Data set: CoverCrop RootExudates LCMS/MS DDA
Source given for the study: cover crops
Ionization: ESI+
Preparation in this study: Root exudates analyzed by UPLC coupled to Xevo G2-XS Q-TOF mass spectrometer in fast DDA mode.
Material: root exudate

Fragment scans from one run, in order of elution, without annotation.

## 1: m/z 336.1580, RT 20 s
mz = { 112.086, 116.070, 157.107, 158.078, 158.091, 165.138, 172.068, 175.119, 175.127, 200.094, 217.130, 217.140, 218.107, 230.118, 239.130, 247.145, 277.153, 302.149 };
int = { 0.06, 0.17, 0.05, 0.09, 0.12, 0.06, 0.05, 0.10, 0.08, 0.05, 0.06, 0.05, 0.07, 0.13, 0.10, 0.51, 1.00, 0.05 };

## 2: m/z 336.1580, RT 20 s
mz = { 70.065, 116.072, 126.052, 158.093, 159.099, 175.115, 188.091, 217.134, 218.105, 247.141, 248.139, 259.136, 277.148, 277.160, 278.154, 278.163, 291.055, 300.963 };
int = { 0.25, 0.57, 0.14, 0.39, 0.14, 0.16, 0.13, 0.19, 0.13, 1.00, 0.15, 0.13, 0.69, 0.64, 0.19, 0.12, 0.13, 0.13 };

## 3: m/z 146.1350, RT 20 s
mz = { 66.017, 68.982, 69.980, 69.987, 82.930, 84.957, 85.085, 85.969, 86.956, 86.967, 87.960, 110.013, 112.111 };
int = { 0.13, 1.00, 0.08, 0.26, 0.03, 0.08, 0.05, 0.04, 0.10, 0.12, 0.05, 0.06, 0.09 };

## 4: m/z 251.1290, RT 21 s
mz = { 70.065, 72.079, 72.084, 84.079, 84.961, 96.930, 110.062, 114.093, 140.918, 154.089, 170.926, 198.115, 216.121, 216.132, 217.132 };
int = { 0.02, 0.07, 0.07, 0.02, 0.21, 0.02, 0.02, 0.03, 1.00, 0.03, 0.07, 0.12, 0.07, 0.03, 0.02 };

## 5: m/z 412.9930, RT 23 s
mz = { 140.921, 170.929, 170.943, 198.941, 214.919, 237.025, 241.966, 253.048, 269.929, 281.022, 281.031, 282.031, 283.035, 299.040, 300.045, 301.037, 315.014 };
int = { 0.03, 0.03, 0.03, 0.03, 0.10, 0.04, 0.05, 0.05, 0.03, 0.07, 0.15, 0.08, 0.02, 1.00, 0.10, 0.02, 0.03 };

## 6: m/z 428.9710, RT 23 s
mz = { 169.882, 186.930, 198.941, 214.918, 241.929, 266.015, 281.021, 281.032, 283.069, 297.002, 299.043, 300.038, 315.014, 315.027, 326.086, 341.988, 383.160, 415.140 };
int = { 0.06, 0.06, 0.15, 0.28, 0.10, 0.07, 0.09, 0.13, 0.08, 0.15, 1.00, 0.11, 0.49, 0.82, 0.38, 0.08, 0.53, 0.10 };

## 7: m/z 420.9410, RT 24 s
mz = { 147.120, 148.980, 164.933, 180.912, 196.875, 207.047, 212.845, 218.857, 223.028, 237.034, 237.043, 238.011, 238.040, 238.050, 253.010, 320.807, 353.150, 355.987 };
int = { 0.06, 0.05, 0.08, 0.05, 0.04, 0.04, 0.06, 0.05, 0.10, 0.81, 0.26, 0.05, 0.09, 0.08, 1.00, 0.04, 0.04, 0.06 };

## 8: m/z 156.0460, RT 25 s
mz = { 81.045, 81.051, 82.053, 83.060, 84.065, 93.043, 93.048, 94.049, 110.072, 111.062, 111.076 };
int = { 0.20, 0.22, 0.34, 0.96, 0.03, 0.29, 0.60, 0.07, 1.00, 0.04, 0.03 };

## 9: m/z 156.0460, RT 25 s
mz = { 54.033, 56.052, 66.034, 67.045, 81.044, 81.050, 82.052, 83.059, 83.064, 93.043, 93.049, 93.105, 94.045, 94.053, 95.060, 95.066, 110.071, 111.071 };
int = { 0.02, 0.05, 0.02, 0.02, 0.06, 0.11, 0.45, 0.52, 0.45, 1.00, 0.56, 0.02, 0.04, 0.04, 0.05, 0.05, 0.76, 0.08 };

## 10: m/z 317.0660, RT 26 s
mz = { 81.031, 95.062, 110.073, 114.895, 124.083, 138.013, 143.031, 144.073, 152.059, 155.043, 156.077, 190.097, 201.061, 219.089, 220.108, 228.070, 228.086, 238.112 };
int = { 0.25, 0.43, 0.20, 0.16, 0.19, 0.19, 0.18, 0.26, 0.15, 0.32, 0.43, 1.00, 0.19, 0.22, 0.19, 0.18, 0.48, 0.42 };

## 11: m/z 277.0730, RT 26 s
mz = { 97.024, 97.035, 108.046, 110.059, 110.065, 112.037, 116.043, 120.048, 122.059, 126.053, 138.053, 150.053, 152.037, 154.049, 158.065, 166.049, 194.043, 195.075 };
int = { 0.42, 0.38, 1.00, 0.36, 0.32, 0.55, 0.35, 0.32, 0.37, 0.36, 0.35, 0.35, 0.71, 0.71, 0.34, 0.95, 0.83, 0.33 };

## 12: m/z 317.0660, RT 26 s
mz = { 81.041, 83.057, 95.060, 110.072, 113.023, 120.994, 124.088, 138.018, 155.042, 172.090, 190.097, 190.112, 194.091, 202.066, 219.075, 220.098, 228.096, 256.129 };
int = { 0.38, 0.14, 1.00, 0.32, 0.13, 0.13, 0.33, 0.27, 0.15, 0.16, 0.80, 0.33, 0.22, 0.22, 0.20, 0.14, 0.44, 0.14 };

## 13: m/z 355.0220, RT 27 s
mz = { 75.034, 131.048, 139.053, 146.964, 160.078, 175.973, 192.943, 193.001, 193.121, 205.007, 212.073, 219.016, 222.991, 235.011, 265.023, 318.181, 336.167, 338.113 };
int = { 0.07, 0.06, 0.09, 0.05, 0.08, 0.05, 0.06, 1.00, 0.06, 0.12, 0.11, 0.05, 0.06, 0.29, 0.10, 0.07, 0.07, 0.06 };

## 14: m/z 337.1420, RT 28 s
mz = { 70.065, 110.060, 112.074, 112.082, 114.055, 114.092, 114.100, 114.106, 128.071, 130.096, 150.093, 175.119, 198.111, 209.124, 232.121, 242.102, 253.119, 254.120 };
int = { 0.90, 0.27, 0.38, 0.37, 0.94, 0.50, 0.34, 0.30, 0.60, 0.43, 0.65, 0.39, 0.35, 0.27, 0.44, 0.48, 1.00, 0.32 };

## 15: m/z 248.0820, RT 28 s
mz = { 70.065, 86.061, 87.045, 87.051, 96.045, 97.027, 97.032, 98.063, 102.056, 109.028, 112.047, 114.070, 115.068, 116.068, 124.077, 128.069, 128.077, 202.108 };
int = { 0.16, 0.32, 0.38, 0.14, 0.24, 0.19, 0.22, 1.00, 0.14, 0.13, 0.13, 0.22, 0.33, 0.18, 0.17, 0.31, 0.34, 0.15 };

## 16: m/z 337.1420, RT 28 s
mz = { 70.066, 96.045, 110.061, 112.076, 114.055, 114.091, 128.068, 138.057, 144.072, 148.076, 150.094, 175.110, 193.097, 194.079, 206.100, 209.131, 241.123, 253.120 };
int = { 0.58, 0.28, 0.10, 0.63, 1.00, 0.36, 0.11, 0.26, 0.11, 0.08, 0.44, 0.09, 0.13, 0.09, 0.10, 0.17, 0.08, 0.93 };

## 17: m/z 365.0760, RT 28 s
mz = { 69.038, 96.060, 114.065, 117.037, 130.055, 132.070, 138.056, 177.098, 185.042, 185.053, 190.084, 200.101, 202.053, 203.053, 215.109, 215.125, 261.154, 320.181 };
int = { 0.06, 0.09, 0.07, 0.06, 0.08, 0.06, 0.23, 0.10, 0.22, 0.12, 0.06, 0.06, 0.10, 1.00, 0.11, 0.06, 0.10, 0.06 };

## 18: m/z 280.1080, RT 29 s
mz = { 72.082, 84.081, 84.088, 102.092, 107.048, 112.040, 114.090, 122.098, 130.084, 130.091, 134.059, 134.069, 150.089, 176.071, 196.101, 198.113, 216.125, 235.145 };
int = { 0.12, 0.25, 0.12, 0.17, 0.15, 0.11, 0.10, 0.11, 0.14, 0.14, 0.62, 0.14, 0.13, 0.11, 0.13, 0.31, 1.00, 0.72 };

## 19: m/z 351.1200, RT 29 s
mz = { 84.081, 112.051, 118.046, 118.053, 136.040, 154.050, 160.069, 160.077, 177.097, 182.043, 186.067, 200.056, 212.094, 218.066, 220.124, 258.098, 276.082, 276.109 };
int = { 0.16, 0.22, 0.19, 0.26, 0.27, 0.28, 0.25, 0.33, 0.59, 0.45, 0.21, 0.53, 0.19, 0.42, 0.31, 0.77, 0.19, 1.00 };

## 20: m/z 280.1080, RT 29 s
mz = { 107.049, 131.048, 133.065, 134.060, 147.044, 148.076, 176.071, 216.124, 235.144 };
int = { 0.10, 0.02, 0.12, 1.00, 0.06, 0.08, 0.13, 0.05, 0.99 };

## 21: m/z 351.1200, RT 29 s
mz = { 76.051, 118.046, 118.052, 124.043, 128.080, 136.044, 160.010, 160.071, 177.095, 180.102, 182.042, 200.056, 212.091, 218.063, 258.067, 258.098, 276.098, 276.112 };
int = { 0.48, 0.31, 0.42, 0.37, 0.19, 0.33, 0.24, 1.00, 0.54, 0.23, 0.65, 0.67, 0.18, 0.18, 0.18, 0.71, 0.32, 0.86 };

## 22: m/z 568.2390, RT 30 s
mz = { 178.122, 179.127, 208.133, 226.143, 228.156, 244.154, 245.159, 262.166, 370.187, 388.198, 550.247, 551.253 };
int = { 0.42, 0.03, 0.07, 0.12, 0.03, 0.55, 0.06, 0.17, 0.04, 0.11, 1.00, 0.26 };

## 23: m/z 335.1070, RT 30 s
mz = { 116.051, 128.051, 130.065, 131.059, 140.046, 143.058, 143.067, 144.071, 153.043, 157.051, 170.072, 171.078, 172.087, 173.095, 188.080, 188.089, 199.078, 216.076 };
int = { 0.05, 0.06, 0.21, 0.04, 0.06, 0.09, 0.10, 0.06, 0.06, 0.06, 1.00, 0.30, 0.21, 0.07, 0.06, 0.06, 0.05, 0.17 };

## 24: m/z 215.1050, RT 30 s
mz = { 70.062, 72.083, 91.055, 94.071, 96.043, 98.062, 100.074, 101.022, 104.107, 114.058, 114.068, 116.070, 128.074, 137.079, 149.078, 151.061, 171.108, 197.097 };
int = { 1.00, 0.41, 0.20, 0.26, 0.22, 0.25, 0.57, 0.21, 0.25, 0.19, 0.18, 0.37, 0.19, 0.22, 0.32, 0.22, 0.22, 0.21 };

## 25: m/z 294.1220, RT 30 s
mz = { 86.097, 97.029, 98.098, 112.039, 116.106, 127.038, 128.108, 132.102, 143.062, 144.103, 149.024, 161.070, 164.109, 210.114, 212.127, 230.139, 231.139, 258.134 };
int = { 0.16, 0.06, 0.15, 0.06, 0.07, 0.07, 0.08, 0.05, 0.04, 0.09, 0.05, 0.05, 0.07, 0.04, 0.27, 1.00, 0.06, 0.17 };

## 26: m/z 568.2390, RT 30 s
mz = { 112.112, 178.122, 179.126, 208.129, 226.144, 244.155, 245.159, 262.165, 263.173, 370.189, 388.195, 406.205, 550.248, 551.255 };
int = { 0.03, 0.42, 0.02, 0.04, 0.14, 0.71, 0.05, 0.17, 0.02, 0.06, 0.10, 0.04, 1.00, 0.21 };

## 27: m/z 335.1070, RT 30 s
mz = { 103.055, 116.048, 118.070, 130.065, 131.060, 143.062, 144.075, 147.077, 153.046, 157.052, 170.071, 171.078, 172.087, 173.091, 188.084, 199.074, 216.076, 234.095 };
int = { 0.06, 0.04, 0.04, 0.21, 0.04, 0.23, 0.04, 0.09, 0.07, 0.04, 1.00, 0.36, 0.26, 0.04, 0.10, 0.05, 0.22, 0.04 };

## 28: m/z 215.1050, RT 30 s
mz = { 60.085, 70.064, 70.068, 72.082, 79.056, 83.039, 84.081, 87.048, 104.107, 112.040, 114.054, 116.070, 124.073, 139.082, 142.068, 153.073, 156.082, 157.087 };
int = { 0.22, 0.46, 1.00, 0.37, 0.15, 0.17, 0.29, 0.16, 0.18, 0.16, 0.20, 0.70, 0.20, 0.16, 0.18, 0.19, 0.17, 0.52 };

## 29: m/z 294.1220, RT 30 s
mz = { 86.097, 97.030, 98.097, 112.039, 116.106, 127.040, 128.107, 132.101, 143.058, 144.102, 149.025, 161.069, 164.107, 210.113, 212.128, 230.139, 231.140, 258.134 };
int = { 0.16, 0.07, 0.12, 0.06, 0.10, 0.07, 0.09, 0.05, 0.07, 0.10, 0.05, 0.07, 0.05, 0.07, 0.32, 1.00, 0.06, 0.22 };

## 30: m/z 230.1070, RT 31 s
mz = { 69.071, 84.082, 86.096, 96.046, 97.029, 98.097, 99.107, 100.112, 101.080, 110.099, 112.075, 115.042, 124.044, 124.075, 128.110, 138.058, 156.068, 184.130 };
int = { 0.32, 0.13, 0.24, 0.12, 0.15, 1.00, 0.12, 0.18, 0.14, 0.11, 0.21, 0.11, 0.11, 0.19, 0.53, 0.21, 0.12, 0.11 };

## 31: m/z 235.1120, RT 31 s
mz = { 103.061, 105.072, 106.065, 106.076, 107.049, 108.053, 115.054, 116.048, 119.049, 133.065, 134.060, 135.104, 138.061, 146.094, 147.042, 147.050, 148.075, 174.080 };
int = { 0.04, 0.15, 0.15, 0.04, 0.24, 0.06, 0.04, 0.12, 0.06, 0.23, 1.00, 0.04, 0.04, 0.04, 0.14, 0.05, 0.10, 0.10 };

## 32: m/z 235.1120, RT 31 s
mz = { 103.056, 105.073, 106.062, 106.071, 107.041, 107.050, 116.046, 116.054, 119.044, 119.054, 131.052, 132.060, 132.066, 133.064, 134.060, 147.044, 148.075, 174.077 };
int = { 0.05, 0.21, 0.05, 0.06, 0.05, 0.14, 0.05, 0.12, 0.10, 0.05, 0.06, 0.08, 0.05, 0.17, 1.00, 0.11, 0.13, 0.15 };

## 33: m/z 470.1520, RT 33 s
mz = { 86.093, 86.100, 132.084, 132.103, 133.106, 134.046, 134.058, 146.086, 162.056, 177.104, 220.072, 257.056, 272.103, 272.116, 275.061, 281.153, 288.124, 293.066 };
int = { 0.05, 0.27, 0.04, 0.28, 0.02, 0.05, 0.02, 0.02, 1.00, 0.04, 0.02, 0.05, 0.03, 0.03, 0.04, 0.03, 0.04, 0.03 };

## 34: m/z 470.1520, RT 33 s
mz = { 86.095, 88.039, 132.102, 134.049, 135.059, 162.056, 185.101, 188.037, 213.095, 214.062, 220.109, 257.054, 275.082, 276.988, 278.960, 282.104, 339.081, 388.962 };
int = { 0.12, 0.03, 0.12, 0.12, 0.03, 1.00, 0.03, 0.05, 0.03, 0.03, 0.03, 0.08, 0.03, 0.03, 0.03, 0.04, 0.03, 0.03 };

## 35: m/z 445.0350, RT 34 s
mz = { 86.096, 112.053, 120.078, 120.089, 130.063, 138.057, 209.991, 229.123, 251.028, 253.003, 254.003, 254.985, 255.008, 268.127, 281.115, 293.042, 295.128, 305.086 };
int = { 0.05, 0.06, 0.06, 0.06, 0.06, 0.08, 0.07, 0.04, 0.14, 1.00, 0.06, 0.09, 0.13, 0.07, 0.04, 0.04, 0.05, 0.20 };

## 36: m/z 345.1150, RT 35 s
mz = { 86.097, 91.053, 103.052, 118.066, 119.058, 119.068, 120.085, 121.086, 123.048, 132.059, 136.077, 147.039, 147.048, 165.058, 171.053, 214.144, 230.037, 310.153 };
int = { 0.09, 0.23, 0.09, 1.00, 0.12, 0.13, 0.13, 0.14, 0.18, 0.09, 0.49, 0.14, 0.21, 0.48, 0.09, 0.37, 0.09, 0.09 };

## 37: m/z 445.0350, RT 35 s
mz = { 86.098, 87.012, 121.944, 129.057, 132.100, 147.995, 200.052, 205.099, 236.985, 253.002, 253.016, 254.990, 255.003, 265.086, 305.096, 351.010, 368.988, 401.191 };
int = { 0.06, 0.04, 0.04, 0.06, 0.08, 0.07, 0.04, 0.04, 0.04, 1.00, 0.17, 0.07, 0.12, 0.07, 0.06, 0.04, 0.06, 0.06 };

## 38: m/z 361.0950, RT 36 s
mz = { 137.044, 143.996, 154.968, 156.024, 156.035, 158.124, 170.021, 197.095, 199.065, 199.074, 206.085, 212.014, 224.096, 229.093, 242.099, 258.083, 286.098, 304.099 };
int = { 0.42, 0.41, 0.86, 0.53, 0.50, 0.38, 0.94, 0.42, 1.00, 0.75, 0.61, 0.81, 0.40, 0.39, 0.55, 0.52, 0.66, 0.83 };

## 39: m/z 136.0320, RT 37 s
mz = { 67.030, 91.060, 92.024, 93.027, 94.040, 119.035, 120.038 };
int = { 0.02, 0.04, 0.20, 0.02, 0.06, 1.00, 0.05 };

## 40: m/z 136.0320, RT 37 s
mz = { 92.025, 94.039, 119.036, 120.039 };
int = { 0.15, 0.06, 1.00, 0.03 };

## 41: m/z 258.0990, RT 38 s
mz = { 76.050, 97.031, 100.049, 102.058, 102.067, 112.040, 122.056, 122.064, 138.061, 142.063, 143.060, 152.031, 156.067, 168.098, 169.070, 178.061, 212.128, 214.093 };
int = { 0.18, 0.62, 0.19, 0.25, 0.21, 1.00, 0.15, 0.20, 0.24, 0.15, 0.49, 0.15, 0.16, 0.15, 0.17, 0.17, 0.43, 0.17 };

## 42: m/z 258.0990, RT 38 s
mz = { 81.035, 96.045, 97.030, 98.037, 99.052, 104.106, 110.059, 112.040, 114.055, 124.041, 124.080, 138.056, 140.046, 155.092, 164.110, 182.125, 212.124, 214.086 };
int = { 0.20, 0.21, 0.27, 0.17, 0.18, 0.17, 0.19, 1.00, 0.16, 0.19, 0.18, 0.60, 0.32, 0.16, 0.17, 0.30, 0.21, 0.20 };

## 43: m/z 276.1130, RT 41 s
mz = { 86.098, 87.033, 88.039, 97.027, 98.095, 112.040, 128.109, 138.056, 143.057, 156.066, 161.066, 161.072, 164.107, 170.120, 210.117, 212.129, 230.138, 258.131 };
int = { 0.31, 0.17, 0.30, 0.16, 0.09, 0.49, 0.33, 0.11, 0.23, 0.12, 0.20, 0.11, 0.13, 0.10, 0.09, 0.48, 1.00, 0.19 };

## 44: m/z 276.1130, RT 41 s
mz = { 85.028, 86.098, 87.033, 88.036, 88.043, 97.029, 98.098, 112.040, 127.039, 128.107, 138.054, 143.060, 161.069, 184.060, 212.130, 230.138, 231.142, 258.132 };
int = { 0.10, 0.17, 0.20, 0.11, 0.14, 0.24, 0.19, 0.40, 0.12, 0.20, 0.14, 0.13, 0.25, 0.10, 0.54, 1.00, 0.11, 0.13 };

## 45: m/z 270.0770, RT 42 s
mz = { 70.064, 76.061, 110.075, 120.054, 121.075, 137.073, 138.063, 138.073, 155.083, 166.100, 176.077, 181.093, 181.109, 193.060, 210.083, 210.094, 223.110, 253.076 };
int = { 0.88, 0.25, 0.53, 0.27, 0.22, 0.27, 0.26, 0.32, 1.00, 0.32, 0.29, 0.27, 0.31, 0.34, 0.28, 0.22, 0.28, 0.43 };

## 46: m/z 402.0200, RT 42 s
mz = { 99.047, 108.062, 120.061, 122.024, 122.031, 126.055, 126.065, 130.051, 142.032, 142.051, 151.984, 156.082, 163.964, 180.063, 226.073, 231.040, 252.088, 256.091 };
int = { 0.16, 0.23, 0.14, 0.27, 0.42, 0.18, 0.14, 0.14, 0.17, 0.19, 0.50, 0.13, 0.15, 0.26, 1.00, 0.18, 0.17, 0.16 };

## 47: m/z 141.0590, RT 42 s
mz = { 58.041, 59.023, 60.053, 68.024, 69.045, 82.039, 82.067, 83.058, 85.049, 85.054, 87.098, 88.035, 95.062, 97.027, 97.058, 98.081, 99.072, 108.085 };
int = { 0.07, 0.14, 0.10, 0.18, 0.07, 1.00, 0.08, 0.07, 0.26, 0.11, 0.08, 0.21, 0.07, 0.07, 0.09, 0.08, 0.22, 0.30 };

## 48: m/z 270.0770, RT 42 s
mz = { 70.062, 107.058, 109.077, 112.039, 125.074, 137.068, 137.077, 155.081, 156.078, 166.091, 166.101, 181.098, 189.042, 193.064, 206.092, 210.088, 210.105, 212.095 };
int = { 0.33, 0.21, 0.30, 0.25, 0.22, 0.32, 0.36, 1.00, 0.27, 0.32, 0.43, 0.67, 0.23, 0.24, 0.32, 0.37, 0.33, 0.24 };

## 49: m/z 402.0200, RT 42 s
mz = { 99.111, 112.125, 116.068, 122.026, 122.033, 126.052, 126.058, 130.054, 137.057, 167.086, 180.066, 180.075, 183.084, 226.073, 247.092, 298.116, 302.141, 384.163 };
int = { 0.10, 0.13, 0.12, 0.27, 0.15, 0.10, 0.16, 0.13, 0.13, 0.23, 0.28, 0.12, 0.12, 1.00, 0.11, 0.11, 0.19, 0.14 };

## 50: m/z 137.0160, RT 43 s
mz = { 65.039, 78.037, 82.044, 91.052, 92.024, 92.042, 92.049, 92.056, 93.068, 94.040, 94.046, 94.064, 95.050, 108.055, 108.082, 110.035, 119.037, 120.019 };
int = { 0.10, 0.07, 0.31, 0.10, 0.17, 0.10, 0.30, 0.31, 0.09, 0.17, 0.15, 0.29, 0.16, 0.10, 0.08, 0.78, 1.00, 0.12 };

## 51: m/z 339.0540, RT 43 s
mz = { 70.069, 74.064, 98.982, 106.066, 116.083, 118.046, 132.047, 134.061, 135.062, 158.101, 160.030, 160.070, 162.056, 163.057, 200.097, 208.084, 213.094, 322.073 };
int = { 0.04, 0.02, 0.05, 0.06, 0.05, 0.03, 0.08, 0.44, 0.04, 0.02, 0.03, 0.03, 1.00, 0.06, 0.03, 0.11, 0.03, 0.04 };

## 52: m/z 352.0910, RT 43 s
mz = { 84.966, 103.020, 120.047, 129.062, 129.074, 130.046, 159.100, 160.005, 177.039, 177.100, 188.037, 189.051, 190.068, 207.075, 211.114, 224.109, 253.127, 278.099 };
int = { 0.12, 0.34, 0.16, 0.11, 0.20, 0.11, 0.11, 1.00, 0.20, 0.15, 0.11, 0.14, 0.14, 0.10, 0.19, 0.12, 0.11, 0.11 };

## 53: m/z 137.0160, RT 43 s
mz = { 65.038, 82.041, 91.056, 92.023, 92.050, 92.056, 92.062, 93.057, 93.068, 94.042, 94.065, 96.088, 108.083, 110.035, 119.034, 120.022, 120.081, 121.086 };
int = { 0.13, 0.22, 0.16, 0.16, 0.81, 0.33, 0.12, 0.10, 0.13, 0.18, 0.72, 0.13, 0.15, 0.24, 1.00, 0.15, 0.13, 0.17 };

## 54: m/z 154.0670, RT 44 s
mz = { 67.053, 67.059, 68.049, 68.058, 68.066, 70.066, 78.037, 82.070, 92.052, 94.065, 95.053, 95.063, 95.071, 109.073, 109.080, 110.105, 112.078, 112.097 };
int = { 0.07, 0.08, 0.04, 0.04, 0.06, 1.00, 0.04, 0.06, 0.04, 0.20, 0.07, 0.08, 0.04, 0.07, 0.09, 0.05, 0.22, 0.04 };

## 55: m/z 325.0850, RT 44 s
mz = { 86.093, 86.099, 102.065, 118.048, 123.045, 126.065, 132.105, 149.018, 149.025, 160.071, 163.090, 172.044, 174.058, 186.055, 204.038, 227.111, 232.062, 232.075 };
int = { 0.14, 0.34, 0.16, 0.26, 0.19, 0.65, 0.22, 0.27, 0.37, 0.19, 0.15, 0.28, 0.20, 1.00, 0.15, 0.21, 0.84, 0.16 };

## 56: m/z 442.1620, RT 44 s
mz = { 97.030, 118.087, 123.052, 130.088, 136.077, 160.073, 165.052, 165.060, 177.098, 216.104, 216.128, 244.081, 244.119, 262.127, 263.135, 269.178, 271.119, 442.167 };
int = { 0.11, 0.16, 0.12, 0.24, 0.29, 0.11, 0.11, 0.15, 0.14, 0.14, 0.30, 0.16, 0.63, 1.00, 0.20, 0.12, 0.12, 0.15 };

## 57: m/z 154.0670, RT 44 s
mz = { 65.036, 65.043, 67.055, 68.058, 70.064, 71.068, 80.049, 94.066, 95.048, 95.062, 101.045, 108.045, 109.074, 109.080, 110.064, 112.075, 112.081, 137.074 };
int = { 0.05, 0.23, 0.19, 0.06, 1.00, 0.06, 0.08, 0.38, 0.13, 0.13, 0.05, 0.04, 0.17, 0.17, 0.07, 0.25, 0.14, 0.11 };

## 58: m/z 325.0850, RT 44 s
mz = { 76.051, 86.099, 118.054, 119.049, 126.068, 127.081, 148.072, 149.027, 157.051, 160.071, 160.081, 172.046, 174.056, 186.055, 186.064, 232.060, 262.107, 280.175 };
int = { 0.31, 0.61, 0.33, 0.34, 0.35, 0.32, 0.43, 0.90, 0.34, 0.34, 0.37, 0.50, 0.69, 1.00, 0.59, 1.00, 0.34, 0.37 };

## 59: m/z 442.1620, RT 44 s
mz = { 125.072, 130.091, 132.103, 136.072, 165.051, 179.079, 182.075, 206.009, 206.996, 216.124, 217.123, 226.068, 244.118, 262.128, 262.141, 263.139, 292.121, 342.075 };
int = { 0.09, 0.17, 0.14, 0.11, 0.13, 0.11, 0.13, 0.12, 0.39, 0.55, 0.20, 0.14, 0.67, 1.00, 0.18, 0.09, 0.14, 0.12 };

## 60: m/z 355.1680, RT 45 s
mz = { 110.063, 110.069, 123.059, 128.109, 155.050, 156.075, 160.075, 180.123, 218.093, 238.124, 241.146, 241.158, 242.158, 256.134, 266.180, 267.200, 338.172, 339.173 };
int = { 0.22, 0.26, 0.22, 0.33, 0.16, 0.16, 0.18, 0.21, 0.21, 0.17, 0.64, 0.50, 0.39, 0.27, 0.48, 0.19, 1.00, 0.27 };

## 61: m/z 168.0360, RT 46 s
mz = { 78.036, 80.048, 93.056, 94.025, 94.030, 94.069, 96.043, 108.036, 108.043, 108.052, 109.075, 120.049, 121.091, 122.059, 123.063, 123.091, 125.073, 133.072 };
int = { 0.03, 0.04, 0.04, 0.04, 0.06, 0.04, 0.04, 0.06, 0.21, 0.07, 0.11, 0.07, 0.04, 1.00, 0.08, 0.07, 0.07, 0.06 };

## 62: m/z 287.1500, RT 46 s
mz = { 70.065, 112.080, 112.085, 112.091, 116.069, 117.073, 123.058, 126.053, 138.946, 155.091, 156.090, 161.134, 164.078, 173.071, 183.113, 198.989, 210.086, 269.146 };
int = { 1.00, 0.15, 0.19, 0.13, 0.29, 0.19, 0.13, 0.12, 0.12, 0.21, 0.17, 0.19, 0.13, 0.13, 0.18, 0.18, 0.16, 0.23 };

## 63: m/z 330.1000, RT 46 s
mz = { 95.057, 110.072, 111.076, 123.027, 124.078, 137.057, 138.104, 152.058, 156.075, 156.084, 164.071, 192.069, 194.093, 200.063, 215.042, 222.028, 267.101, 284.139 };
int = { 0.11, 1.00, 0.13, 0.09, 0.10, 0.13, 0.12, 0.12, 0.13, 0.27, 0.09, 0.16, 0.10, 0.09, 0.16, 0.11, 0.10, 0.10 };

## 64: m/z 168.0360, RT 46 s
mz = { 78.036, 81.069, 93.058, 94.031, 94.065, 96.079, 106.066, 108.041, 108.047, 108.087, 109.051, 109.086, 110.084, 122.059, 122.091, 123.062, 124.075, 133.023 };
int = { 0.04, 0.05, 0.08, 0.16, 0.08, 0.05, 0.05, 0.04, 0.12, 0.08, 0.07, 0.06, 0.06, 1.00, 0.08, 0.10, 0.11, 0.05 };

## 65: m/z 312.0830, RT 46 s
mz = { 104.052, 108.084, 122.060, 127.041, 133.032, 133.039, 143.061, 144.062, 150.059, 152.056, 180.089, 180.100, 182.079, 212.083, 230.084, 230.093, 248.095, 276.092 };
int = { 0.73, 0.21, 0.31, 0.28, 1.00, 0.31, 0.25, 0.21, 0.36, 0.41, 0.33, 0.23, 0.28, 0.56, 0.27, 0.24, 0.51, 0.26 };

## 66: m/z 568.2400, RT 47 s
mz = { 112.115, 161.968, 165.055, 178.124, 179.127, 226.143, 244.155, 244.165, 262.158, 262.166, 326.121, 370.193, 387.121, 388.194, 389.201, 472.237, 550.253, 551.266 };
int = { 0.06, 0.06, 0.16, 0.49, 0.06, 0.11, 1.00, 0.26, 0.06, 0.22, 0.10, 0.10, 0.08, 0.18, 0.07, 0.09, 0.97, 0.24 };

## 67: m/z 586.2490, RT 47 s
mz = { 91.042, 144.067, 147.180, 182.076, 215.099, 226.148, 228.134, 244.156, 245.151, 246.128, 262.129, 262.164, 266.037, 382.146, 568.264, 569.235, 569.264, 569.282 };
int = { 0.05, 0.04, 0.04, 0.04, 0.04, 0.06, 0.09, 0.92, 0.03, 0.05, 0.04, 0.09, 0.05, 0.09, 1.00, 0.04, 0.17, 0.08 };

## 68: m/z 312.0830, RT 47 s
mz = { 88.041, 104.054, 128.072, 133.033, 138.060, 143.060, 164.071, 166.055, 166.067, 180.089, 180.102, 184.074, 200.094, 212.081, 213.130, 230.086, 248.094, 276.084 };
int = { 0.19, 0.26, 0.16, 1.00, 0.22, 0.20, 0.28, 0.16, 0.28, 0.22, 0.17, 0.15, 0.19, 0.20, 0.17, 0.25, 0.31, 0.26 };

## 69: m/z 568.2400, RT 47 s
mz = { 178.125, 182.089, 208.133, 226.142, 226.156, 227.151, 228.155, 228.170, 244.155, 245.159, 246.139, 262.170, 263.162, 377.021, 388.191, 492.035, 550.250, 551.251 };
int = { 0.29, 0.08, 0.09, 0.16, 0.08, 0.05, 0.06, 0.14, 1.00, 0.08, 0.04, 0.29, 0.04, 0.06, 0.05, 0.07, 0.93, 0.17 };

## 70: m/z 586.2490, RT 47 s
mz = { 84.044, 128.050, 144.068, 162.083, 165.061, 200.136, 226.148, 244.157, 245.155, 262.168, 263.097, 315.039, 344.305, 374.092, 396.115, 406.205, 568.260, 569.260 };
int = { 0.03, 0.03, 0.03, 0.04, 0.03, 0.06, 0.06, 0.84, 0.12, 0.13, 0.04, 0.05, 0.05, 0.03, 0.03, 0.07, 1.00, 0.25 };

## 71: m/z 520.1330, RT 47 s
mz = { 123.045, 134.045, 134.051, 136.074, 136.082, 162.055, 163.056, 165.055, 165.067, 166.059, 166.071, 182.081, 257.050, 257.084, 263.945, 275.067, 321.084, 339.085 };
int = { 0.12, 0.16, 0.10, 0.48, 0.15, 0.79, 0.06, 1.00, 0.13, 0.08, 0.07, 0.78, 0.08, 0.04, 0.04, 0.13, 0.14, 0.05 };

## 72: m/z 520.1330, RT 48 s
mz = { 118.052, 119.052, 119.060, 134.039, 134.050, 136.077, 147.043, 162.055, 163.058, 165.055, 166.059, 182.079, 182.087, 183.083, 189.084, 257.055, 257.067, 275.069 };
int = { 0.04, 0.08, 0.04, 0.05, 0.08, 0.35, 0.03, 1.00, 0.05, 0.51, 0.10, 0.32, 0.19, 0.05, 0.03, 0.06, 0.06, 0.05 };

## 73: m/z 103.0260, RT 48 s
mz = { 50.017, 50.022, 51.025, 58.068, 60.004, 74.017, 77.040, 78.045 };
int = { 0.05, 0.05, 0.10, 0.08, 0.16, 0.10, 1.00, 0.06 };

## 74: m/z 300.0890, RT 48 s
mz = { 83.065, 95.060, 98.061, 110.068, 112.053, 118.069, 122.073, 124.089, 126.052, 128.047, 150.077, 154.057, 184.032, 236.069, 254.115, 254.129, 254.147, 255.136 };
int = { 0.08, 0.35, 0.06, 0.09, 0.08, 0.08, 1.00, 0.19, 0.05, 0.08, 0.11, 0.06, 0.10, 0.06, 0.46, 0.12, 0.05, 0.05 };
